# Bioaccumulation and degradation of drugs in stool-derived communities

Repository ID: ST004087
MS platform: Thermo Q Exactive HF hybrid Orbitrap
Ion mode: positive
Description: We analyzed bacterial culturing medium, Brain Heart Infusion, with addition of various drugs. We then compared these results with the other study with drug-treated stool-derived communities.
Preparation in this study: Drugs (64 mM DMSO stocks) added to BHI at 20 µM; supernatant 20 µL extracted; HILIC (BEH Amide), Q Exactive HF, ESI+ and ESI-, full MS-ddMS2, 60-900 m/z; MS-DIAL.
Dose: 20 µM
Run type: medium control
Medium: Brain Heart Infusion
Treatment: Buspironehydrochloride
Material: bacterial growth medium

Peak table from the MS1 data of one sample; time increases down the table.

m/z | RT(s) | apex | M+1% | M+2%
194.0925 | 124 | 4.2e6 | 10 | -
102.1281 | 124 | 3.5e6 | - | -
131.1180 | 124 | 1.9e6 | - | -
498.3291 | 124 | 1.6e6 | 31 | -
249.0906 | 124 | 1.3e6 | - | -
232.1183 | 124 | 1.1e6 | - | -
101.0713 | 124 | 6.5e5 | - | -
158.0812 | 124 | 5.7e5 | - | -
228.0979 | 124 | 5.7e5 | - | -
392.1819 | 124 | 5.6e5 | - | -
678.4191 | 124 | 4.5e5 | - | -
435.2605 | 124 | 4.0e5 | - | -
385.2085 | 124 | 3.4e5 | - | -
172.1445 | 124 | 3.2e5 | - | -
211.1442 | 124 | 2.5e6 | 15 | -
268.1292 | 124 | 1.9e6 | 14 | -
213.1234 | 124 | 1.0e6 | - | -
151.0866 | 124 | 1.0e6 | - | -
324.1457 | 124 | 5.0e5 | - | -
684.3716 | 124 | 4.7e5 | - | -
157.0972 | 124 | 4.3e5 | - | -
301.2486 | 124 | 3.8e5 | - | -
243.0798 | 124 | 3.5e5 | - | -
171.1128 | 125 | 2.9e6 | - | -
140.0707 | 125 | 2.3e6 | - | -
113.0712 | 125 | 1.8e6 | - | -
155.1179 | 125 | 1.2e6 | - | -
174.1237 | 125 | 1.1e6 | - | -
359.2080 | 125 | 7.2e5 | - | -
106.0865 | 125 | 7.0e5 | - | -
154.1088 | 125 | 5.8e5 | - | -
352.1659 | 125 | 3.2e5 | - | -
314.0917 | 125 | 3.7e6 | 12 | -
273.1268 | 125 | 2.2e6 | - | -
377.1457 | 125 | 2.2e6 | 21 | -
210.1125 | 125 | 1.5e6 | - | -
239.0850 | 125 | 1.1e6 | - | -
270.2175 | 125 | 9.1e5 | - | -
238.1188 | 125 | 7.6e5 | - | -
414.2236 | 125 | 7.1e5 | - | -
143.1179 | 125 | 7.1e5 | - | -
532.3135 | 125 | 6.6e5 | - | -
285.1554 | 125 | 5.8e5 | - | -
172.1080 | 125 | 5.5e5 | - | -
708.4295 | 125 | 4.9e5 | - | -
273.1445 | 125 | 4.2e5 | - | -
150.0662 | 125 | 4.2e5 | - | -
288.1012 | 125 | 3.4e5 | - | -
319.1654 | 125 | 1.3e6 | 19 | -
172.0968 | 125 | 1.0e6 | - | -
415.2917 | 125 | 7.8e5 | - | -
337.2234 | 125 | 7.3e5 | - | -
304.2020 | 125 | 4.5e5 | - | -
102.0553 | 125 | 3.3e5 | - | -
388.2919 | 126 | 1.3e6 | 20 | -
176.1282 | 126 | 1.1e6 | - | -
252.1820 | 126 | 1.0e6 | - | -
215.1391 | 126 | 8.9e5 | - | -
147.0765 | 126 | 7.5e5 | - | -
128.0708 | 126 | 4.3e5 | - | -
292.1768 | 126 | 3.2e5 | - | -
132.1132 | 126 | 4.3e6 | - | -
485.3449 | 126 | 3.0e6 | 29 | -
199.1441 | 126 | 1.2e6 | - | -
159.1128 | 126 | 9.9e5 | - | -
226.1546 | 126 | 6.0e5 | - | -
280.1660 | 126 | 4.8e5 | - | -
136.0217 | 126 | 3.9e5 | - | -
327.1415 | 126 | 3.6e5 | - | -
407.2388 | 127 | 3.6e6 | 18 | -
269.0883 | 127 | 3.5e6 | 18 | -
564.3508 | 127 | 2.5e6 | 36 | -
88.1125 | 127 | 1.9e6 | - | -
443.2500 | 127 | 1.4e6 | - | -
256.2022 | 127 | 1.4e6 | - | -
449.2738 | 127 | 1.1e6 | - | -
739.4131 | 127 | 1.0e6 | - | -
576.3502 | 127 | 1.0e6 | - | -
218.1388 | 127 | 6.9e5 | - | -
465.2476 | 127 | 5.7e5 | - | -
459.2632 | 127 | 3.5e5 | - | -
236.1332 | 127 | 2.4e6 | - | -
110.0715 | 127 | 2.3e6 | - | -
234.1115 | 127 | 2.2e6 | - | -
503.1998 | 127 | 1.9e6 | 30 | -
673.3194 | 127 | 1.1e6 | 39 | -
82.0535 | 127 | 1.0e6 | - | -
207.1239 | 127 | 9.6e5 | - | -
213.0871 | 127 | 9.4e5 | - | -
247.1290 | 127 | 6.5e5 | - | -
134.1177 | 127 | 4.7e5 | - | -
394.2338 | 127 | 4.2e5 | - | -
231.1165 | 128 | 3.5e6 | - | -
102.1280 | 128 | 3.4e6 | - | -
238.1915 | 128 | 3.0e6 | 18 | -
562.3346 | 128 | 2.0e6 | - | -
271.1650 | 128 | 1.1e6 | - | -
150.0776 | 128 | 1.1e6 | - | -
282.1925 | 128 | 1.0e6 | - | -
107.0706 | 128 | 9.9e5 | - | -
287.1713 | 128 | 9.1e5 | - | -
387.2597 | 128 | 7.6e5 | - | -
305.1498 | 128 | 6.5e5 | - | -
361.1981 | 128 | 6.3e5 | - | -
482.2975 | 128 | 6.3e5 | - | -
249.1600 | 128 | 6.0e5 | - | -
69.7058 | 128 | 4.6e5 | - | -
83.0496 | 128 | 3.1e6 | - | -
169.0972 | 128 | 2.8e6 | - | -
790.4129 | 128 | 9.0e5 | 43 | -
694.4138 | 128 | 8.4e5 | - | -
350.2071 | 128 | 7.3e5 | - | -
69.7046 | 128 | 6.3e5 | - | -
159.0917 | 128 | 6.0e5 | - | -
544.3136 | 128 | 5.8e5 | - | -
226.1183 | 128 | 5.6e5 | - | -
185.0921 | 128 | 5.6e5 | - | -
685.3655 | 128 | 4.8e5 | - | -
140.0898 | 128 | 4.4e6 | - | -
357.2285 | 128 | 3.7e6 | 27 | -
324.1457 | 128 | 3.3e6 | - | -
195.1606 | 128 | 3.3e6 | 15 | -
344.1819 | 128 | 1.6e6 | - | -
207.1130 | 128 | 1.0e6 | - | -
314.1788 | 128 | 8.6e5 | - | -
271.1896 | 128 | 8.4e5 | - | -
67.5474 | 128 | 8.1e5 | - | -
431.2321 | 128 | 6.9e5 | - | -
67.5485 | 128 | 6.1e5 | - | -
196.1162 | 128 | 6.1e5 | - | -
282.1816 | 128 | 4.8e5 | - | -
604.3013 | 128 | 3.4e5 | - | -
297.1269 | 129 | 2.7e6 | 16 | -
224.1758 | 129 | 2.7e6 | - | -
528.2489 | 129 | 1.8e6 | - | -
754.4504 | 129 | 7.6e5 | - | -
118.0977 | 129 | 7.4e5 | - | -
680.3980 | 129 | 6.5e5 | - | -
273.1449 | 129 | 6.4e5 | - | -
447.2603 | 129 | 5.8e5 | - | -
364.2232 | 129 | 5.3e5 | - | -
538.2743 | 129 | 4.9e5 | - | -
484.3136 | 129 | 4.6e5 | - | -
665.3059 | 129 | 4.6e5 | - | -
266.1024 | 129 | 4.3e5 | - | -
275.1057 | 129 | 4.2e5 | - | -
98.0716 | 129 | 3.7e5 | - | -
297.1810 | 129 | 3.5e5 | - | -
294.1675 | 129 | 2.0e6 | - | -
242.1133 | 129 | 1.4e6 | - | -
649.3320 | 129 | 1.0e6 | 48 | -
293.1722 | 130 | 3.7e6 | - | -
235.0503 | 130 | 2.8e6 | - | -
360.1949 | 130 | 2.5e6 | - | -
257.1009 | 130 | 1.9e6 | - | -
326.1712 | 130 | 1.3e6 | 20 | -
335.0436 | 130 | 1.2e6 | - | -
202.1550 | 130 | 1.1e6 | - | -
214.1073 | 130 | 1.0e6 | - | -
673.4039 | 130 | 1.0e6 | - | -
117.1024 | 130 | 1.0e6 | - | -
346.1609 | 130 | 9.1e5 | - | -
273.0747 | 130 | 9.1e5 | - | -
479.2867 | 130 | 9.0e5 | - | -
386.2760 | 130 | 7.8e5 | - | -
253.1186 | 130 | 6.3e5 | - | -
271.1402 | 130 | 6.0e5 | - | -
217.1078 | 130 | 6.0e5 | - | -
414.1875 | 130 | 4.6e5 | - | -
507.2090 | 130 | 4.4e5 | - | -
546.3271 | 130 | 3.8e5 | - | -
725.3984 | 130 | 3.3e6 | 39 | -
524.3445 | 130 | 2.7e6 | 34 | -
549.3397 | 130 | 1.2e6 | - | -
513.2690 | 130 | 1.2e6 | - | -
76.0762 | 130 | 1.1e6 | - | -
550.3358 | 130 | 8.9e5 | - | -
374.2762 | 130 | 8.1e5 | - | -
217.1546 | 130 | 7.6e5 | - | -
223.1444 | 130 | 6.4e5 | - | -
302.5224 | 130 | 6.4e5 | - | -
497.3450 | 130 | 6.2e5 | - | -
343.1880 | 130 | 4.5e5 | - | -
473.2762 | 130 | 4.1e5 | - | -
269.1501 | 130 | 3.5e5 | - | -
667.3546 | 130 | 3.4e5 | - | -
255.1337 | 130 | 3.4e5 | - | -
386.1685 | 130 | 1.8e6 | - | -
581.3660 | 130 | 1.6e6 | 35 | -
229.1548 | 130 | 1.5e6 | 17 | -
657.3971 | 130 | 1.3e6 | 31 | -
158.0965 | 130 | 8.2e5 | - | -
732.4664 | 130 | 6.9e5 | - | -
253.1544 | 130 | 4.7e5 | - | -
498.3283 | 130 | 4.3e5 | - | -
122.8198 | 130 | 3.2e5 | - | -
221.1034 | 131 | 2.7e6 | - | -
631.3202 | 131 | 1.5e6 | - | -
173.1285 | 131 | 1.4e6 | - | -
282.1563 | 131 | 1.4e6 | - | -
399.2598 | 131 | 1.3e6 | 19 | -
433.2449 | 131 | 1.0e6 | 20 | -
413.2756 | 131 | 7.9e5 | 31 | -
422.2402 | 131 | 7.9e5 | - | -
616.3814 | 131 | 5.0e5 | - | -
170.0812 | 131 | 4.0e5 | - | -
393.2358 | 131 | 4.1e6 | - | -
276.1708 | 131 | 3.8e6 | - | -
638.3874 | 131 | 2.2e6 | 33 | -
305.1497 | 131 | 1.1e6 | - | -
225.1597 | 131 | 1.0e6 | - | -
259.1652 | 131 | 9.4e5 | - | -
315.1916 | 131 | 9.2e5 | - | -
602.3664 | 131 | 6.4e5 | - | -
399.2732 | 131 | 6.1e5 | - | -
60.5459 | 131 | 5.5e5 | - | -
228.0689 | 131 | 5.0e5 | - | -
243.1833 | 131 | 4.7e5 | - | -
314.1482 | 131 | 4.7e5 | - | -
724.4007 | 131 | 4.6e5 | - | -
219.1240 | 131 | 4.0e5 | - | -
336.1379 | 131 | 3.7e5 | - | -
267.1162 | 131 | 3.4e5 | - | -
207.0878 | 132 | 2.6e6 | - | -
303.1062 | 132 | 1.9e6 | - | -
210.1601 | 132 | 1.1e6 | - | -
378.1658 | 132 | 9.9e5 | - | -
548.2577 | 132 | 9.3e5 | - | -
618.3608 | 132 | 6.9e5 | - | -
419.1903 | 132 | 6.3e5 | - | -
170.0925 | 132 | 5.5e5 | - | -
477.2712 | 132 | 5.3e5 | 37 | -
321.1447 | 132 | 5.1e5 | - | -
349.1758 | 132 | 4.9e5 | - | -
519.2926 | 132 | 4.6e5 | - | -
317.1708 | 132 | 4.6e5 | - | -
436.2190 | 132 | 3.4e5 | - | -
213.1234 | 132 | 4.0e6 | 10 | -
229.0641 | 132 | 3.6e6 | 8 | -
251.1139 | 132 | 3.6e6 | - | -
455.2616 | 132 | 3.4e6 | 21 | -
115.0868 | 132 | 3.3e6 | - | -
185.1285 | 132 | 2.5e6 | - | -
239.1390 | 132 | 1.9e6 | 16 | -
153.0540 | 132 | 1.7e6 | - | -
271.1652 | 132 | 1.6e6 | - | -
376.1605 | 132 | 1.6e6 | - | -
236.1759 | 132 | 1.5e6 | - | -
258.1086 | 132 | 1.4e6 | - | -
268.1040 | 132 | 1.4e6 | - | -
181.0972 | 132 | 1.2e6 | - | -
461.3334 | 132 | 1.2e6 | 21 | -
335.1458 | 132 | 1.1e6 | - | -
346.2339 | 132 | 1.1e6 | 17 | -
428.2505 | 132 | 8.9e5 | - | -
126.0551 | 132 | 8.5e5 | - | -
351.2024 | 132 | 8.3e5 | - | -
185.0921 | 132 | 7.8e5 | - | -
414.2349 | 132 | 7.8e5 | - | -
358.2088 | 132 | 7.8e5 | - | -
302.1710 | 132 | 7.7e5 | - | -
355.1614 | 132 | 6.7e5 | - | -
99.3006 | 132 | 6.5e5 | - | -
379.1975 | 132 | 6.2e5 | - | -
172.9563 | 132 | 6.2e5 | - | -
240.1230 | 132 | 6.2e5 | - | -
441.2232 | 132 | 5.9e5 | - | -
264.2433 | 132 | 5.8e5 | - | -
250.1188 | 132 | 5.7e5 | - | -
135.0302 | 132 | 5.7e5 | - | -
415.2189 | 132 | 5.4e5 | - | -
720.3807 | 132 | 5.2e5 | - | -
339.1664 | 132 | 5.1e5 | - | -
228.1345 | 132 | 5.0e5 | - | -
401.2759 | 132 | 4.8e5 | - | -
145.1336 | 132 | 4.6e5 | - | -
99.3027 | 132 | 4.4e5 | - | -
62.0357 | 132 | 4.0e5 | - | -
266.1137 | 132 | 3.6e5 | - | -
337.1416 | 132 | 3.4e5 | - | -
335.1602 | 132 | 3.3e5 | - | -
332.1816 | 132 | 3.3e5 | - | -
404.1331 | 133 | 2.7e6 | - | -
358.1429 | 133 | 2.3e6 | 12 | -
604.3453 | 133 | 1.9e6 | 27 | -
209.1285 | 133 | 1.7e6 | - | -
240.1706 | 133 | 1.5e6 | - | -
88.0761 | 133 | 1.2e6 | - | -
225.0870 | 133 | 1.2e6 | - | -
140.0818 | 133 | 1.1e6 | - | -
484.3127 | 133 | 9.0e5 | - | -
182.0812 | 133 | 8.7e5 | - | -
258.1336 | 133 | 8.2e5 | - | -
232.1292 | 133 | 7.3e5 | - | -
547.2976 | 133 | 6.7e5 | 32 | -
123.0554 | 133 | 6.4e5 | - | -
259.1288 | 133 | 6.1e5 | - | -
298.2279 | 133 | 5.6e5 | - | -
150.0584 | 133 | 5.3e5 | - | -
458.2614 | 133 | 4.9e5 | - | -
236.0589 | 133 | 4.7e5 | - | -
273.1558 | 133 | 3.8e5 | - | -
322.1394 | 133 | 3.7e5 | - | -
484.2770 | 133 | 3.6e5 | - | -
190.1074 | 133 | 3.5e5 | - | -
144.1020 | 133 | 3.4e5 | - | -
373.2446 | 133 | 3.3e5 | - | -
286.1763 | 133 | 3.3e5 | - | -
344.1816 | 133 | 2.6e6 | - | -
689.4347 | 133 | 2.5e6 | 49 | 12
235.0747 | 133 | 1.9e6 | - | -
317.1819 | 133 | 1.1e6 | - | -
429.2345 | 133 | 8.6e5 | - | -
279.6680 | 133 | 6.4e5 | - | -
199.1078 | 133 | 5.2e5 | - | -
132.5721 | 133 | 4.5e5 | - | -
653.3391 | 133 | 4.4e5 | - | -
183.0765 | 133 | 4.3e5 | - | -
171.0765 | 133 | 3.9e5 | - | -
188.1393 | 133 | 3.6e5 | - | -
552.2798 | 133 | 3.5e5 | - | -
132.5753 | 133 | 3.4e5 | - | -
233.1034 | 133 | 2.1e6 | - | -
419.2323 | 133 | 1.7e6 | 22 | -
345.2212 | 133 | 1.5e6 | 43 | -
225.1235 | 133 | 1.3e6 | - | -
203.1292 | 133 | 1.2e6 | - | -
193.0972 | 133 | 7.3e5 | - | -
232.1676 | 133 | 7.0e5 | - | -
303.2111 | 133 | 4.3e5 | - | -
291.1340 | 133 | 4.0e5 | - | -
483.2871 | 133 | 3.4e5 | - | -
189.1234 | 133 | 3.3e5 | - | -
338.1823 | 134 | 2.1e6 | 17 | -
228.1231 | 134 | 5.4e5 | - | -
343.1877 | 134 | 3.0e6 | 16 | -
132.0656 | 134 | 1.5e6 | - | -
329.1498 | 134 | 1.2e6 | - | -
474.2352 | 134 | 7.9e5 | 27 | -
226.1185 | 134 | 4.1e5 | - | -
713.0672 | 135 | 2.8e6 | 11 | 81
711.0701 | 135 | 2.6e6 | - | -
717.0612 | 135 | 1.3e6 | - | -
709.0733 | 135 | 1.3e6 | - | -
162.0761 | 135 | 5.8e5 | - | -
63.7899 | 135 | 4.9e5 | - | -
338.0503 | 135 | 4.1e5 | - | -
132.0656 | 135 | 2.3e6 | - | -
146.0812 | 135 | 1.5e6 | - | -
279.0983 | 135 | 1.1e6 | - | -
185.0556 | 135 | 9.6e5 | - | -
229.0832 | 135 | 6.9e5 | - | -
719.0573 | 135 | 5.8e5 | - | -
334.1397 | 135 | 5.2e5 | - | -
171.1128 | 135 | 4.7e5 | - | -
380.2182 | 135 | 3.9e5 | - | -
445.3020 | 135 | 3.8e5 | - | -
160.1081 | 135 | 2.5e6 | - | -
202.0823 | 135 | 2.2e6 | - | -
247.1079 | 135 | 2.0e6 | - | -
336.1919 | 135 | 1.3e6 | 26 | -
375.1913 | 135 | 1.3e6 | - | -
63.7906 | 135 | 1.2e6 | - | -
159.1242 | 135 | 1.0e6 | - | -
371.1930 | 135 | 6.8e5 | - | -
417.2167 | 135 | 6.4e5 | - | -
332.1276 | 135 | 5.5e5 | - | -
194.1290 | 135 | 5.5e5 | - | -
130.0500 | 135 | 4.6e5 | - | -
237.1346 | 135 | 4.5e5 | - | -
167.1179 | 135 | 4.2e5 | - | -
496.2766 | 135 | 4.0e5 | - | -
141.1023 | 136 | 3.6e6 | - | -
273.1918 | 136 | 2.2e6 | - | -
199.0715 | 136 | 1.7e6 | - | -
287.1716 | 136 | 1.5e6 | - | -
490.2762 | 136 | 1.4e6 | - | -
253.0294 | 136 | 1.2e6 | - | -
84.9117 | 136 | 1.2e6 | - | -
157.1085 | 136 | 1.2e6 | - | -
288.1558 | 136 | 8.5e5 | - | -
223.1076 | 136 | 7.1e5 | - | -
110.0716 | 136 | 7.0e5 | - | -
427.2071 | 136 | 6.3e5 | - | -
321.1557 | 136 | 6.0e5 | - | -
256.1297 | 136 | 4.6e5 | - | -
180.1019 | 136 | 4.2e5 | - | -
216.0979 | 136 | 4.1e6 | - | -
260.1429 | 136 | 3.1e6 | - | -
227.1392 | 136 | 2.9e6 | 17 | -
408.2241 | 136 | 2.4e6 | - | -
116.0708 | 136 | 1.8e6 | - | -
210.1006 | 136 | 1.7e6 | - | -
196.0968 | 136 | 1.5e6 | - | -
263.0249 | 136 | 1.4e6 | - | -
217.1182 | 136 | 9.6e5 | - | -
189.1135 | 136 | 8.0e5 | - | -
477.2377 | 137 | 3.1e6 | - | -
84.0812 | 137 | 2.7e6 | - | -
215.1390 | 137 | 1.5e6 | - | -
